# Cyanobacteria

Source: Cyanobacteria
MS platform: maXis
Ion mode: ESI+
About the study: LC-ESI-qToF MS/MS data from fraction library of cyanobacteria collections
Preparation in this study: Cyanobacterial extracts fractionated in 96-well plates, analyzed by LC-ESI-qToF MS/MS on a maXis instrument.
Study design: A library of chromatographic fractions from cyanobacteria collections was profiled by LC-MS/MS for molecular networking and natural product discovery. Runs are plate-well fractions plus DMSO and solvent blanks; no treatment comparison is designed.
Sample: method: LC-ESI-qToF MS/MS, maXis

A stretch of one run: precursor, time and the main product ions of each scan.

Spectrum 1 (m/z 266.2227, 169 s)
VERY STRONG (> 60 %):
191.074 219.041 264.091 264.129
STRONG (25–60 %):
105.942 107.965 115.006 120.075 122.057 122.984 145.098 163.038 165.051 171.064 174.126 188.960 196.121 211.088 212.017 222.917 223.045 224.003 227.066 231.100 246.942 247.095 250.209 257.074

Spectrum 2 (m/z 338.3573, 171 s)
VERY STRONG (> 60 %):
300.277 302.245 320.257 336.253
STRONG (25–60 %):
179.962 184.026 185.079 193.090 193.120 197.968 257.975 258.985 259.089 272.252 285.220 300.779 318.239 321.162 321.261
MEDIUM (5–25 %):
147.008 156.956 182.965 201.043 209.120 230.163 244.107 258.927 268.221

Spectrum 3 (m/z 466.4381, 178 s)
VERY STRONG (> 60 %):
412.283 430.292
STRONG (25–60 %):
337.251 448.303
MEDIUM (5–25 %):
185.124 186.101 195.113 199.148 211.145 213.162 223.142 225.164 227.140 263.128 294.227 319.244 338.253 386.471 413.284 415.291 431.182 431.297 432.301 449.316
WEAK (≤ 5 %):
147.121 280.087 393.483 414.290

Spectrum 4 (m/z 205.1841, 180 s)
VERY STRONG (> 60 %):
178.117
STRONG (25–60 %):
162.971
MEDIUM (5–25 %):
99.091 107.055 117.028 119.024 123.077 131.045 132.093 133.071 139.058 141.016 147.079 156.090 164.038 166.046 166.957 168.044 169.021 169.075 176.088 179.120 180.152 180.979 183.073 190.092 192.153 196.135

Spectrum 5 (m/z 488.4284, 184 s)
VERY STRONG (> 60 %):
413.271 414.264 470.290
STRONG (25–60 %):
115.034 155.002 159.115 166.094 203.100 214.910 231.028 265.201 271.022 275.007 275.169 299.774 359.163 375.215 399.956 414.061 415.274 422.234 431.283 440.696 446.687 452.278 469.134 471.289 486.302

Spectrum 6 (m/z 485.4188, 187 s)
VERY STRONG (> 60 %):
159.010 247.057 277.074 328.073 340.404 379.239 399.208 408.668 413.264
STRONG (25–60 %):
131.092 152.940 204.839 213.021 273.103 295.089 309.259 372.955 376.013 386.189 387.880 389.144 390.956 408.185 414.264 444.296 471.290 483.210 483.345

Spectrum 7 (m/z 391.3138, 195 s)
VERY STRONG (> 60 %):
359.181
MEDIUM (5–25 %):
215.104 287.161 299.161 327.154 328.161 341.171 357.201 360.186 374.205 389.194
WEAK (≤ 5 %):
213.088 231.093 232.104 233.117 241.115 243.138 259.129 275.128 276.126 285.140 300.162 325.176 331.188 342.178 358.203 361.185 373.198

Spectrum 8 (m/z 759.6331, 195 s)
VERY STRONG (> 60 %):
391.206
STRONG (25–60 %):
359.178 392.207
MEDIUM (5–25 %):
125.094 215.100 232.112 233.104 244.132 253.056 259.130 270.017 271.133 275.047 279.135 285.150 287.170 301.137 314.172 317.188 327.151 341.205 341.238 359.258 389.182 390.936 393.201 680.284 686.064

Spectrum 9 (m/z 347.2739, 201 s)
VERY STRONG (> 60 %):
345.165
MEDIUM (5–25 %):
124.043 142.095 154.062 165.049 195.130 206.086 218.096 221.109 223.139 227.105 233.115 237.107 251.084 255.070 258.124 260.132 261.147 272.071 281.882 285.166 291.153 301.137 311.155 327.151 329.029 329.171 345.255

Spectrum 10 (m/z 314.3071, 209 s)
VERY STRONG (> 60 %):
296.213 298.209
STRONG (25–60 %):
138.124 139.111 166.154 295.221
MEDIUM (5–25 %):
84.917 110.095 124.112 124.130 125.119 163.145 167.088 169.109 180.181 185.106 203.111 221.117 236.927 245.056 246.220 270.772 271.133 278.892 289.092 297.186 297.215 303.157

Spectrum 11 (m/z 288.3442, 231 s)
VERY STRONG (> 60 %):
150.128 211.056 286.306
STRONG (25–60 %):
67.013 109.108 117.151 119.082 135.113 146.049 147.114 155.002 169.050 173.101 175.109 188.914 189.128 189.161 205.162 209.126 214.911 222.938 226.932 227.103 257.231 269.211 269.270 281.909 286.261

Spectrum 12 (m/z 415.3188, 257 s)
VERY STRONG (> 60 %):
383.182
MEDIUM (5–25 %):
119.082 122.109 159.079 173.015 177.051 219.098 225.087 269.149 272.099 281.144 282.130 292.040 297.199 301.137 314.179 323.156 333.216 343.141 353.176 369.166 371.178 376.141 384.182 385.179 397.202 413.175 413.260

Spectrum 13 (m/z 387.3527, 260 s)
VERY STRONG (> 60 %):
303.119
STRONG (25–60 %):
287.157 357.202
MEDIUM (5–25 %):
149.062 151.034 167.030 167.068 175.074 178.055 181.102 185.096 185.139 191.066 193.087 205.085 207.058 207.096 217.081 231.098 232.941 243.090 245.113 248.898 266.981 279.100 285.111 288.160 308.973

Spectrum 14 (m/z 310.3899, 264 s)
VERY STRONG (> 60 %):
175.144 308.289
STRONG (25–60 %):
97.853 230.958 247.203 248.904 292.299 308.221
MEDIUM (5–25 %):
98.091 109.063 111.046 111.077 112.112 127.111 134.100 149.134 152.146 160.903 194.128 211.100 223.212 233.120 249.187 251.012 262.190 266.169 291.196 294.213

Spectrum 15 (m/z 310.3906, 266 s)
VERY STRONG (> 60 %):
152.945 230.956 292.299 293.291 308.292
STRONG (25–60 %):
112.109 120.018 125.066 129.039 136.971 147.112 173.132 179.106 185.903 203.100 231.089 244.917 247.976 251.928 259.967 263.926 264.263 276.906 277.214 280.071 287.960 308.169 308.236

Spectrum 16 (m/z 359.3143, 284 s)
VERY STRONG (> 60 %):
175.143 220.928 279.096 357.202
STRONG (25–60 %):
121.063 127.113 173.027 191.026 193.114 213.248 225.098 231.149 237.136 247.136 249.181 260.198 285.358 311.142 312.938 315.190 318.913 320.679 326.896 329.139 340.195 346.921 350.038 357.280

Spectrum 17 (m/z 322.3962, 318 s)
VERY STRONG (> 60 %):
98.095 292.297
STRONG (25–60 %):
98.047 129.063 244.078 270.267 280.099 293.302 320.294
MEDIUM (5–25 %):
64.924 133.100 154.076 161.089 165.051 206.122 211.064 235.162 251.093 258.114 258.956 259.145 262.030 265.197 266.212 275.075 280.009 294.151 316.152

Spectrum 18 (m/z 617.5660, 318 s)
VERY STRONG (> 60 %):
331.182
STRONG (25–60 %):
309.201 332.183 333.202
MEDIUM (5–25 %):
60.986 103.996 131.008 145.056 165.049 170.992 191.815 213.055 217.082 225.046 246.100 246.155 251.084 275.092 279.147 313.181 316.163 330.861 334.200 345.167 348.202 365.998 421.688 425.021

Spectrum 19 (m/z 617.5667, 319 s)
VERY STRONG (> 60 %):
331.183 333.200
STRONG (25–60 %):
332.184
MEDIUM (5–25 %):
69.065 174.882 185.042 188.075 194.116 203.066 205.083 206.082 207.084 221.112 231.102 243.093 245.114 246.154 246.188 257.111 273.148 285.133 293.984 309.198 313.172 314.173 334.210 461.247 501.263

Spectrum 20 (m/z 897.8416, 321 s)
VERY STRONG (> 60 %):
229.072 307.156 611.381
STRONG (25–60 %):
211.064 325.166 383.174 612.385
MEDIUM (5–25 %):
181.052 188.078 199.060 212.065 217.077 243.088 247.085 308.159 323.148 326.171 331.182 343.178 344.178 384.179 479.265 480.271 497.282 575.360 613.391 614.394 617.398

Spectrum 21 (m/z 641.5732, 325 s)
VERY STRONG (> 60 %):
333.351
STRONG (25–60 %):
229.179 331.333 355.344
MEDIUM (5–25 %):
188.162 206.212 207.193 207.222 217.176 230.182 235.237 275.226 287.288 287.699 306.340 309.274 313.315 315.331 332.337 334.356 335.351 336.308 336.404 337.325 349.322 357.362 359.373 639.663

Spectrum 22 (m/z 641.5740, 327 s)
VERY STRONG (> 60 %):
229.129 333.277 355.264
STRONG (25–60 %):
207.145 313.242 331.263 332.257 334.278 337.250 357.283
MEDIUM (5–25 %):
163.150 204.910 206.172 221.154 232.151 246.212 247.187 287.228 309.207 309.275 315.256 315.322 330.190 330.223 335.238 355.322 356.274 639.522

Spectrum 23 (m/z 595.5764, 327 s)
VERY STRONG (> 60 %):
309.272
STRONG (25–60 %):
207.144
MEDIUM (5–25 %):
208.146 310.275
WEAK (≤ 5 %):
291.257 311.276

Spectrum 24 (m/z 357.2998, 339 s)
VERY STRONG (> 60 %):
230.126 271.130
STRONG (25–60 %):
189.085 311.161 339.185 355.280
MEDIUM (5–25 %):
119.067 121.025 150.063 153.049 220.933 226.104 229.117 231.127 241.139 247.126 259.125 267.100 269.148 270.157 271.158 272.133 288.915 296.961 299.167 326.305 337.166 355.185

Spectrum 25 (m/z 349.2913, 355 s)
VERY STRONG (> 60 %):
169.017 199.030 207.108 331.154 347.216
STRONG (25–60 %):
123.070 144.075 152.013 155.108 161.097 173.000 177.129 179.036 182.023 187.025 239.076 247.061 249.173 263.922 287.263 289.175 300.922 301.074 309.745 326.153 332.097 345.989 347.255

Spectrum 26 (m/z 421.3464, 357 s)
VERY STRONG (> 60 %):
321.136 335.146 392.100 419.254
STRONG (25–60 %):
141.079 183.115 185.081 196.006 207.104 221.051 222.913 275.118 279.114 283.246 306.132 313.211 317.148 322.147 324.115 337.227 340.164 343.258 346.163 350.170 353.092 357.184 373.180 403.183

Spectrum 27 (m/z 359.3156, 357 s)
VERY STRONG (> 60 %):
272.172
STRONG (25–60 %):
231.134 357.203
MEDIUM (5–25 %):
125.089 131.081 141.067 143.081 177.161 187.065 190.092 191.067 192.104 195.099 197.133 213.130 213.159 224.932 230.141 230.256 231.095 237.135 259.081 260.178 273.173 301.263 313.176 341.175 356.154

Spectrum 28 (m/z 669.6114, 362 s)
VERY STRONG (> 60 %):
335.218 357.200
STRONG (25–60 %):
206.127 336.220 358.205 359.216
MEDIUM (5–25 %):
106.037 119.913 131.010 151.034 191.063 199.068 227.096 228.106 245.111 246.125 257.107 299.125 313.176 315.194 337.171 338.225 339.191 341.193 360.224 377.195 537.283 554.070

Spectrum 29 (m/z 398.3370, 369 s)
VERY STRONG (> 60 %):
323.214 333.170 351.180
STRONG (25–60 %):
109.105 110.973 139.121 167.036 185.133 186.141 207.098 213.097 224.031 228.104 231.120 239.048 245.039 245.137 247.076 249.150 269.875 273.138 288.171 311.161 321.244 357.215 375.174 379.140 380.218

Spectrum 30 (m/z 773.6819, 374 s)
VERY STRONG (> 60 %):
398.229
MEDIUM (5–25 %):
245.138 399.232 400.232 771.485
WEAK (≤ 5 %):
50.039 135.078 189.085 232.084 233.885 243.165 279.237 294.312 298.943 305.215 327.366 331.107 339.240 363.193 369.897 375.217 379.144 396.238 397.701 406.184 615.285 673.245 771.647

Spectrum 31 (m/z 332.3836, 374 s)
VERY STRONG (> 60 %):
207.097 286.250
STRONG (25–60 %):
206.126 247.128 287.254
MEDIUM (5–25 %):
116.048 118.059 120.078 132.079 154.808 163.106 165.086 167.038 176.145 179.140 183.115 189.122 191.152 195.096 195.140 203.116 209.105 219.178 220.049 233.112 244.198 271.129 317.211

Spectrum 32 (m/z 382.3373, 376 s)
VERY STRONG (> 60 %):
252.105 256.141 337.182 363.189
STRONG (25–60 %):
151.924 155.106 163.803 171.039 182.063 211.066 215.102 219.137 229.140 243.080 243.161 244.161 247.100 269.110 272.158 273.139 293.105 297.167 307.189 322.179 341.214 341.303 364.223 367.115

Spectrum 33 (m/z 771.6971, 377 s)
VERY STRONG (> 60 %):
398.224
STRONG (25–60 %):
206.119 208.147 239.186 287.161 303.169 311.122 382.239 396.439 399.236 400.232 400.276 401.225 414.224 429.270 451.091 456.071 456.275 459.150 460.289 465.208 607.277 611.035 633.095 709.057 719.071 751.336 769.411

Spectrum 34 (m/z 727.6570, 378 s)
VERY STRONG (> 60 %):
211.067 310.894 313.173 349.176 357.196 382.226 435.146 530.316 645.551
STRONG (25–60 %):
155.128 160.085 315.820 330.072 339.185 347.089 356.222 365.173 391.210 405.270 414.185 427.238 431.066 435.026 505.286 595.088 626.283 683.093 691.943

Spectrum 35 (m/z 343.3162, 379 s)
VERY STRONG (> 60 %):
325.212 341.210
STRONG (25–60 %):
287.161 288.157 326.216
MEDIUM (5–25 %):
119.082 125.034 136.037 143.085 159.112 181.103 206.114 207.179 231.099 232.172 250.224 263.133 277.117 283.169 284.091 284.276 286.250 287.949 297.191 303.230 305.111 326.150 327.220

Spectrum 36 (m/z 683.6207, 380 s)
VERY STRONG (> 60 %):
123.048 214.120 228.129 235.053 245.118 269.993 297.016 317.067 337.132 341.175 342.205 343.230 361.236 369.186 381.196 399.211 414.166 440.127 453.298 459.083 511.255 513.990 515.286 537.274 547.234 598.391 622.962 649.411

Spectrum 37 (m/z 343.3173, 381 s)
VERY STRONG (> 60 %):
325.212 341.202
STRONG (25–60 %):
286.251
MEDIUM (5–25 %):
101.056 105.066 131.083 134.106 137.091 167.102 195.160 196.087 199.145 213.141 231.097 251.197 255.175 263.130 279.175 281.185 286.148 287.159 287.290 288.161 300.174 300.271 326.216 327.217 341.147

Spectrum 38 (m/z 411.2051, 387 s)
VERY STRONG (> 60 %):
157.100 176.081 177.084 283.092 309.121 335.219 343.705 353.126
STRONG (25–60 %):
105.066 195.132 207.101 217.112 221.157 242.089 253.087 294.189 301.139 311.116 323.191 335.118 335.183 377.306 393.753 402.985 409.210 409.250

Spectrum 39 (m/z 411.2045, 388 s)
VERY STRONG (> 60 %):
283.094
STRONG (25–60 %):
207.094 301.144 335.123 336.224 343.224 409.229
MEDIUM (5–25 %):
105.070 125.056 140.143 163.037 164.035 195.040 199.039 203.099 214.012 223.064 249.160 264.096 269.179 284.102 334.087 335.221 339.181 375.259 400.348 401.225 408.232

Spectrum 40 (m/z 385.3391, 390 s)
VERY STRONG (> 60 %):
217.076 218.125 239.135 383.213
STRONG (25–60 %):
79.875 79.982 107.085 116.965 140.982 141.957 149.042 191.066 238.163 241.083 245.012 257.148 257.229 271.073 271.106 272.116 299.166 307.238 323.223 335.186 339.191 345.989 347.159 360.147

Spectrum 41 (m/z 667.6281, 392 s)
VERY STRONG (> 60 %):
239.094 257.104 335.187 353.199
STRONG (25–60 %):
275.116 354.200 359.217 371.209 439.233
MEDIUM (5–25 %):
167.107 192.066 253.105 258.107 259.104 267.128 271.118 336.188 338.229 344.224 355.211 357.172 369.194 372.216 373.214 389.221 535.331 536.327 557.323

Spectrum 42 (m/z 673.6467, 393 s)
VERY STRONG (> 60 %):
359.217
STRONG (25–60 %):
191.065 337.233
MEDIUM (5–25 %):
192.069 245.109 257.108 341.205 357.174 358.232 360.220 361.229
WEAK (≤ 5 %):
116.993 149.093 159.036 193.073 216.110 231.099 235.129 258.117 261.097 263.156 338.235 342.206 363.206 375.175

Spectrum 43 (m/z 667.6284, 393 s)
VERY STRONG (> 60 %):
239.094 257.105 335.189 353.199 371.209
STRONG (25–60 %):
275.114 354.202 358.240 359.216 439.231
MEDIUM (5–25 %):
227.101 258.105 271.122 285.138 323.182 336.192 337.196 344.228 351.160 352.188 355.191 357.174 360.236 375.187 389.212 440.250 535.329 536.331

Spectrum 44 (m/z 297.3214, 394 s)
VERY STRONG (> 60 %):
279.231
STRONG (25–60 %):
95.082
MEDIUM (5–25 %):
93.069 97.066 107.081 110.147 113.093 121.103 123.119 129.971 135.115 167.106 177.092 183.136 184.144 195.140 199.004 209.079 220.134 233.223 239.094 239.129 239.184 249.214 256.996 273.072 280.236 295.218

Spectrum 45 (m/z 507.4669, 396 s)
VERY STRONG (> 60 %):
125.058 142.057 199.153 231.105 239.093 243.114 287.145 296.104 421.223 505.286
STRONG (25–60 %):
131.081 138.027 147.077 170.130 171.060 175.150 246.107 249.066 249.185 257.105 315.127 317.215 335.190 365.261 402.215 409.182 490.287 507.460

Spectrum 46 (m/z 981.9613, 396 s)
VERY STRONG (> 60 %):
353.197 667.444
STRONG (25–60 %):
239.094 257.106 275.114 335.189 336.192 354.201 359.214 371.206 535.331 668.451
MEDIUM (5–25 %):
227.093 240.099 251.092 255.087 261.094 273.106 276.121 353.149 355.211 360.209 439.236 536.336 537.334 631.429 632.436 673.461

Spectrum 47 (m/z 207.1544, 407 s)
VERY STRONG (> 60 %):
177.102 186.106
STRONG (25–60 %):
135.053 159.092 168.096 188.093 195.111
MEDIUM (5–25 %):
95.084 114.029 115.053 123.036 126.041 128.029 132.040 139.003 140.063 140.090 155.047 155.105 163.042 165.053 167.031 173.120 181.048 182.125 191.986 196.111 198.108

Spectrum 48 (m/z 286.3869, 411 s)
VERY STRONG (> 60 %):
122.056 207.095 220.938 237.868 240.034 269.917 284.287 284.327
STRONG (25–60 %):
171.115 197.130 208.135 216.090 225.075 225.105 226.128 229.191 268.301

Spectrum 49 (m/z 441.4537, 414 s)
VERY STRONG (> 60 %):
343.226 353.202
STRONG (25–60 %):
229.071 257.101 335.189 344.230 354.193
MEDIUM (5–25 %):
121.105 164.157 174.016 175.071 179.074 187.144 191.101 220.932 233.057 235.094 239.095 245.136 258.907 282.137 319.202 321.168 335.222 338.231 373.166 415.250 417.976

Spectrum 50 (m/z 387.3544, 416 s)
VERY STRONG (> 60 %):
257.116 385.236 385.290
STRONG (25–60 %):
175.110 216.110 233.117 343.159 344.254 362.242 367.221 385.186
MEDIUM (5–25 %):
100.024 151.126 159.987 167.139 170.150 176.110 242.070 245.113 251.073 258.107 283.047 327.696 335.135 345.052 354.237 356.683 367.330

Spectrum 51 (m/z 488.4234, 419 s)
VERY STRONG (> 60 %):
123.078 183.141 238.107 263.898 289.175 301.027 358.264 359.216 376.710 443.159 473.305 475.980 485.317 486.312
STRONG (25–60 %):
157.005 277.215 315.151 320.128 339.048 398.268 400.037 419.093 423.078 441.253 451.291 452.846 456.530 486.168
